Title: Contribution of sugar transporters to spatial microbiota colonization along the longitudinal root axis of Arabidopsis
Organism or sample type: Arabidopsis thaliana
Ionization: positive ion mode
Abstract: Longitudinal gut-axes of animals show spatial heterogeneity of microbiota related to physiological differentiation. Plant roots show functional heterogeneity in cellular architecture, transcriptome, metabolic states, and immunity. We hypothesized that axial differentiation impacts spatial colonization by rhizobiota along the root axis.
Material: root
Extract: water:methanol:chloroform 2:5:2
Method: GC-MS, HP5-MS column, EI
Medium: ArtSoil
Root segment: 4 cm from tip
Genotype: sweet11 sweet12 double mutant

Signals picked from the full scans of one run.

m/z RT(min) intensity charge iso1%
563.2 19.13 2.7e3 1 50
235.0 19.13 2.5e3 - -
176.9 19.13 2.4e3 - -
537.0 19.13 2.4e3 1 32
119.0 19.13 2.2e3 - -
383.0 19.13 2.2e3 1 39
386.9 19.13 2.1e3 1 32
519.0 19.13 1.9e3 1 41
488.1 19.13 1.8e3 - -
218.0 19.13 1.8e3 - -
405.0 19.13 1.6e3 1 20
161.0 19.13 1.6e3 - -
397.0 19.13 1.5e3 1 39
217.1 19.26 4.9e3 - -
205.0 19.26 1.5e3 - -
204.0 19.26 4.4e3 - -
371.3 19.33 4.9e3 1 26
361.2 19.46 2.1e3 - -
295.1 19.51 6.1e3 1 26
221.1 19.51 1.0e4 1 22
369.1 19.51 3.7e3 - -
246.1 19.51 3.2e3 - -
355.1 19.51 2.7e3 1 32
370.1 19.51 1.6e3 - -
186.1 19.51 1.1e4 1 15
218.1 19.51 4.3e3 - -
232.1 19.51 2.7e3 - -
345.1 19.51 1.6e3 - -
145.0 19.58 2.1e3 - -
117.0 19.59 4.0e3 - -
397.3 19.59 3.1e3 1 31
132.0 19.59 2.7e3 - -
361.1 19.60 2.0e3 1 36
129.0 19.64 5.0e3 - -
204.1 19.67 4.1e3 - -
221.0 19.76 2.5e3 - -
129.0 19.76 6.3e3 - -
201.0 19.77 1.6e3 - -
111.0 19.96 2.5e3 - -
256.0 19.96 2.4e3 - -
83.0 19.96 2.4e3 - -
61.0 19.96 1.7e3 - -
145.0 19.96 1.4e4 - -
190.1 19.96 1.1e4 - -
306.1 19.96 1.0e4 - -
69.0 19.96 1.0e4 - -
232.1 19.96 9.9e3 - -
227.1 19.96 8.6e3 - -
101.0 19.96 8.1e3 - -
142.0 19.96 6.5e3 - -
89.0 19.96 6.3e3 - -
109.0 19.96 5.9e3 1 14
201.0 19.96 5.8e3 - -
102.1 19.96 5.8e3 - -
141.0 19.96 5.7e3 - -
175.0 19.96 5.3e3 - -
436.2 19.96 5.3e3 - -
255.0 19.96 5.2e3 - -
161.0 19.96 5.2e3 - -
318.1 19.96 4.9e3 - -
153.0 19.96 4.3e3 - -
181.0 19.96 4.2e3 - -
139.0 19.96 4.2e3 - -
304.1 19.96 3.4e3 - -
275.0 19.96 3.2e3 1 21
185.0 19.96 3.0e3 - -
99.0 19.96 2.8e3 - -
88.0 19.96 2.5e3 - -
228.1 19.96 2.5e3 - -
114.0 19.96 1.8e3 - -
176.0 19.96 1.6e3 - -
367.1 19.96 1.5e3 1 38
162.0 19.96 1.5e3 - -
310.1 19.96 1.5e3 - -
450.2 19.96 1.4e4 - -
347.1 19.96 1.4e4 1 28
399.0 19.96 1.3e4 - -
247.1 19.96 1.2e4 1 21
233.1 19.96 1.0e4 - -
241.1 19.96 1.0e4 - -
293.1 19.96 1.0e4 1 30
163.1 19.96 9.2e3 1 19
435.2 19.96 9.2e3 - -
183.0 19.96 8.5e3 1 20
317.1 19.96 6.8e3 - -
577.2 19.96 6.7e3 - -
81.0 19.96 6.4e3 - -
199.1 19.96 6.4e3 1 20
292.1 19.96 6.0e3 - -
307.1 19.96 6.0e3 1 33
173.0 19.96 5.9e3 1 21
115.0 19.96 5.8e3 - -
116.0 19.96 5.6e3 - -
249.0 19.96 5.5e3 1 24
303.1 19.96 5.4e3 - -
156.0 19.96 4.7e3 - -
340.0 19.96 4.6e3 - -
289.1 19.96 4.4e3 - -
578.2 19.96 4.4e3 - -
242.1 19.96 4.3e3 - -
263.0 19.96 4.3e3 1 26
250.9 19.96 4.1e3 - -
384.9 19.96 4.1e3 1 40
464.2 19.96 4.0e3 1 38
373.1 19.96 3.8e3 - -
473.0 19.96 3.7e3 1 43
202.1 19.96 3.5e3 - -
235.0 19.96 3.4e3 - -
491.0 19.96 3.4e3 1 37
187.1 19.96 3.4e3 - -
151.0 19.96 3.3e3 - -
85.0 19.96 3.2e3 - -
234.0 19.96 3.2e3 - -
285.0 19.96 3.1e3 1 25
335.1 19.96 3.1e3 1 27
277.1 19.96 3.0e3 - -
533.0 19.96 2.8e3 1 50
374.1 19.96 2.7e3 - -
467.2 19.96 2.7e3 1 49
278.1 19.96 2.3e3 - -
377.1 19.96 2.2e3 - -
67.0 19.96 2.2e3 - -
310.9 19.96 2.2e3 1 33
154.0 19.96 2.1e3 - -
405.0 19.96 2.1e3 1 41
519.0 19.96 2.0e3 1 39
386.9 19.96 2.0e3 1 42
299.0 19.96 1.9e3 1 24
290.1 19.96 1.8e3 - -
595.0 19.96 1.6e3 1 59
565.1 19.96 1.5e3 1 49
213.0 19.96 1.5e3 - -
339.0 19.97 1.2e4 - -
475.0 19.97 9.6e3 1 48
359.1 19.97 9.0e3 - -
177.0 19.97 8.9e3 1 22
461.0 19.97 8.9e3 1 43
489.1 19.97 8.8e3 1 47
413.1 19.97 6.6e3 1 42
459.0 19.97 5.9e3 - -
280.1 19.97 5.9e3 - -
400.0 19.97 5.8e3 - -
113.0 19.97 5.4e3 - -
535.0 19.97 5.4e3 1 51
463.1 19.97 5.3e3 - -
353.1 19.97 5.2e3 - -
87.0 19.97 4.7e3 - -
477.0 19.97 3.6e3 1 34
270.1 19.97 3.0e3 - -
460.0 19.97 3.0e3 - -
487.1 19.97 2.8e3 1 48
579.2 19.97 2.8e3 1 44
563.1 19.97 2.8e3 1 51
443.1 19.97 2.7e3 - -
167.0 19.97 2.6e3 - -
225.0 19.97 2.5e3 1 17
537.0 19.97 2.3e3 1 34
330.0 19.97 2.3e3 - -
549.0 19.97 2.1e3 1 48
397.0 19.97 1.8e3 1 38
427.1 19.97 1.7e3 - -
252.0 19.97 1.6e3 - -
383.0 19.97 2.3e3 - -
211.0 19.97 1.5e3 - -
197.0 19.98 3.4e3 1 23
97.0 20.01 3.3e3 - -
84.0 20.01 1.9e3 - -
113.0 20.01 1.8e3 - -
139.1 20.01 1.7e3 - -
239.2 20.02 1.4e4 1 18
201.1 20.02 6.3e3 1 19
329.2 20.02 4.4e3 1 31
83.0 20.02 3.8e3 - -
213.1 20.02 3.2e3 1 18
71.1 20.02 2.9e3 - -
111.1 20.02 2.9e3 - -
247.1 20.02 2.8e3 - -
85.1 20.02 2.4e3 - -
159.0 20.02 2.4e3 - -
95.0 20.02 2.3e3 - -
98.1 20.02 2.3e3 - -
82.0 20.02 1.7e3 - -
123.0 20.02 1.5e3 - -
313.2 20.02 4.4e3 1 29
70.1 20.02 2.0e3 - -
112.1 20.02 1.7e3 - -
172.0 20.10 2.3e3 - -
145.0 20.10 3.9e3 - -
81.0 20.10 2.4e3 - -
82.0 20.10 2.3e3 - -
84.0 20.10 2.0e3 - -
171.0 20.10 1.7e3 - -
201.2 20.10 8.7e3 1 23
313.2 20.10 7.8e3 1 23
131.0 20.10 7.6e3 - -
329.2 20.10 5.6e3 1 35
213.1 20.10 4.2e3 1 26
247.1 20.10 3.6e3 - -
70.1 20.10 3.2e3 - -
143.0 20.10 3.2e3 - -
